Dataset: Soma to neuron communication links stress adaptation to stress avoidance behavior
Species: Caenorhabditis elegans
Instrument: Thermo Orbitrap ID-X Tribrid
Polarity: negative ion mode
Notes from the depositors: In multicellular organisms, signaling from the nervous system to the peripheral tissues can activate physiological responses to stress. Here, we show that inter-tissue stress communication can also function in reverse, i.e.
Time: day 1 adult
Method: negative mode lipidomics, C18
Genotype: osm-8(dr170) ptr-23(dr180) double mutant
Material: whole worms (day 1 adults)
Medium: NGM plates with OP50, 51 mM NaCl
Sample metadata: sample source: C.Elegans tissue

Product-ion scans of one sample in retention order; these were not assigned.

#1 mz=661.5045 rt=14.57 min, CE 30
mz 122.998 intens 96, mz 127.849 intens 96, mz 276.777 intens 88, mz 550.048 intens 100

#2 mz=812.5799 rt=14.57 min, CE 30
mz 140.012 intens 2, mz 196.038 intens 2, mz 269.249 intens 31, mz 270.253 intens 2, mz 281.216 intens 2, mz 281.249 intens 100, mz 282.253 intens 6, mz 295.264 intens 2, mz 466.297 intens 4, mz 683.891 intens 2, mz 730.542 intens 18, mz 731.537 intens 3, mz 812.580 intens 7

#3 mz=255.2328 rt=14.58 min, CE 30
mz 237.870 intens 1, mz 255.233 intens 100

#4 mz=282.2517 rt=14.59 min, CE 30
mz 59.014 intens 7, mz 83.051 intens 9, mz 270.953 intens 8, mz 282.252 intens 100

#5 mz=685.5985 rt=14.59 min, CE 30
mz 95.005 intens 93, mz 128.699 intens 87, mz 263.945 intens 100, mz 335.499 intens 91, mz 524.334 intens 98

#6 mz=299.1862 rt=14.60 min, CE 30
mz 59.014 intens 72, mz 87.009 intens 54, mz 299.190 intens 100

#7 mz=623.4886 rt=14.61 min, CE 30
mz 65.804 intens 100, mz 79.609 intens 92, mz 83.294 intens 88, mz 102.001 intens 90, mz 170.042 intens 91, mz 482.566 intens 97

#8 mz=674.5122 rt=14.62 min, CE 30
mz 74.201 intens 8, mz 179.470 intens 7, mz 241.217 intens 100, mz 273.597 intens 8, mz 432.283 intens 11

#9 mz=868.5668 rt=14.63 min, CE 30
mz 168.043 intens 38, mz 169.047 intens 8, mz 170.049 intens 4, mz 281.249 intens 100, mz 281.286 intens 7, mz 282.256 intens 8, mz 434.089 intens 4, mz 786.570 intens 34, mz 787.569 intens 6, mz 791.635 intens 8, mz 792.634 intens 7, mz 793.636 intens 50, mz 794.637 intens 27

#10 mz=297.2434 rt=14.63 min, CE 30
mz 59.014 intens 5, mz 297.243 intens 100

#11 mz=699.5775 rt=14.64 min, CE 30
mz 82.722 intens 86, mz 87.415 intens 95, mz 158.303 intens 91, mz 205.616 intens 98, mz 535.325 intens 100

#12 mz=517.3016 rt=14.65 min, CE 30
mz 59.014 intens 100, mz 61.988 intens 67, mz 70.974 intens 53, mz 99.046 intens 63, mz 113.061 intens 79, mz 125.000 intens 54, mz 131.082 intens 47, mz 161.063 intens 56

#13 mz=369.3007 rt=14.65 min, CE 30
mz 59.014 intens 36, mz 97.051 intens 22, mz 99.009 intens 23, mz 369.306 intens 100

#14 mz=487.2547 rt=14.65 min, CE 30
mz 59.014 intens 100, mz 66.998 intens 41, mz 67.926 intens 50, mz 122.916 intens 48, mz 123.932 intens 47, mz 152.946 intens 46, mz 153.039 intens 44

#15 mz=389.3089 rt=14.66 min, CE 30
mz 59.014 intens 100, mz 87.009 intens 5, mz 99.045 intens 4, mz 113.061 intens 4

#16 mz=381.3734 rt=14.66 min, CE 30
mz 284.050 intens 1, mz 381.375 intens 100

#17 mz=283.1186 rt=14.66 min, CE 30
mz 83.050 intens 100

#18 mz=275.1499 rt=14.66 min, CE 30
mz 59.014 intens 96, mz 60.344 intens 28, mz 78.743 intens 28, mz 89.722 intens 29, mz 93.800 intens 28, mz 97.406 intens 25, mz 99.045 intens 45, mz 275.153 intens 100

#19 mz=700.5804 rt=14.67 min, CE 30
mz 193.006 intens 84, mz 226.062 intens 77, mz 428.965 intens 100, mz 582.852 intens 81

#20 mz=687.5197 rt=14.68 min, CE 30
mz 167.896 intens 22, mz 227.202 intens 25, mz 239.203 intens 27, mz 253.218 intens 25, mz 267.234 intens 100

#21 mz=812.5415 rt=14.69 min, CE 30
mz 269.249 intens 31, mz 281.249 intens 100, mz 700.135 intens 9, mz 730.544 intens 23

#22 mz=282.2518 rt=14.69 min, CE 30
mz 51.506 intens 7, mz 83.050 intens 8, mz 216.042 intens 8, mz 282.252 intens 100

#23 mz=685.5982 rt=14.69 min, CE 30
mz 460.850 intens 100, mz 520.138 intens 90

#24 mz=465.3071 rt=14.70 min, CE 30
mz 59.014 intens 100, mz 207.232 intens 31, mz 249.164 intens 29, mz 300.788 intens 27, mz 405.285 intens 47

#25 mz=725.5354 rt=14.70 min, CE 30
mz 80.460 intens 33, mz 99.555 intens 28, mz 102.029 intens 31, mz 137.265 intens 31, mz 222.843 intens 29, mz 277.218 intens 100

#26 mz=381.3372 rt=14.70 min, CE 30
mz 381.374 intens 100

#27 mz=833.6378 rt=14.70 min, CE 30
mz 159.857 intens 4, mz 168.043 intens 37, mz 255.233 intens 65, mz 256.236 intens 39, mz 267.233 intens 56, mz 268.236 intens 34, mz 281.249 intens 10, mz 282.247 intens 4, mz 283.265 intens 80, mz 283.302 intens 7, mz 284.268 intens 43, mz 295.264 intens 92, mz 296.267 intens 64, mz 296.308 intens 4, mz 303.234 intens 12, mz 304.237 intens 12, mz 419.145 intens 4, mz 480.311 intens 4, mz 481.309 intens 6, mz 516.225 intens 4, mz 528.100 intens 4, mz 752.331 intens 4, mz 758.571 intens 5, mz 759.584 intens 100, mz 760.589 intens 11

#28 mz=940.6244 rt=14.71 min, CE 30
mz 128.134 intens 2, mz 141.017 intens 100, mz 189.041 intens 2, mz 265.868 intens 2, mz 281.249 intens 4, mz 345.731 intens 2, mz 594.235 intens 2, mz 784.585 intens 3

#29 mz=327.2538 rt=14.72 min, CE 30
mz 59.014 intens 46, mz 75.890 intens 18, mz 327.257 intens 100

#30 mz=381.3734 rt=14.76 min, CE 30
mz 381.245 intens 1, mz 381.374 intens 100

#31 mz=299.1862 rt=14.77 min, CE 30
mz 59.014 intens 94, mz 83.050 intens 34, mz 130.107 intens 37, mz 163.924 intens 36, mz 192.010 intens 42, mz 299.189 intens 100

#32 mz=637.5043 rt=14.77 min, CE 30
mz 146.014 intens 85, mz 178.039 intens 100, mz 281.934 intens 77, mz 288.868 intens 85, mz 393.058 intens 79

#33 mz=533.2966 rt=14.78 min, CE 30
mz 58.240 intens 75, mz 59.014 intens 100, mz 70.848 intens 73, mz 86.528 intens 69, mz 479.377 intens 68

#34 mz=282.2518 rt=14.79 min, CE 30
mz 67.067 intens 7, mz 83.051 intens 9, mz 151.021 intens 7, mz 260.753 intens 6, mz 282.252 intens 100

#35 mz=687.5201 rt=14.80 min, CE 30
mz 82.943 intens 5, mz 239.201 intens 100, mz 239.230 intens 7, mz 307.990 intens 5, mz 378.355 intens 5, mz 466.332 intens 6

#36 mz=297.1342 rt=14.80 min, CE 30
mz 297.203 intens 5, mz 297.212 intens 3, mz 297.244 intens 100, mz 297.282 intens 19

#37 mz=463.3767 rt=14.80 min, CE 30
mz 59.014 intens 57, mz 89.110 intens 25, mz 222.916 intens 22, mz 381.374 intens 100

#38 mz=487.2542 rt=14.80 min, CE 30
mz 59.014 intens 100, mz 100.869 intens 37, mz 305.253 intens 40, mz 315.815 intens 40

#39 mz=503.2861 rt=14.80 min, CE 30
mz 57.034 intens 31, mz 59.014 intens 100, mz 199.178 intens 31, mz 219.917 intens 35, mz 302.702 intens 29, mz 341.967 intens 32

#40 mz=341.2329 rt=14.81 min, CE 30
mz 53.256 intens 30, mz 54.212 intens 29, mz 59.014 intens 83, mz 67.505 intens 29, mz 73.694 intens 29, mz 81.808 intens 30, mz 101.358 intens 34, mz 248.172 intens 33, mz 341.233 intens 100
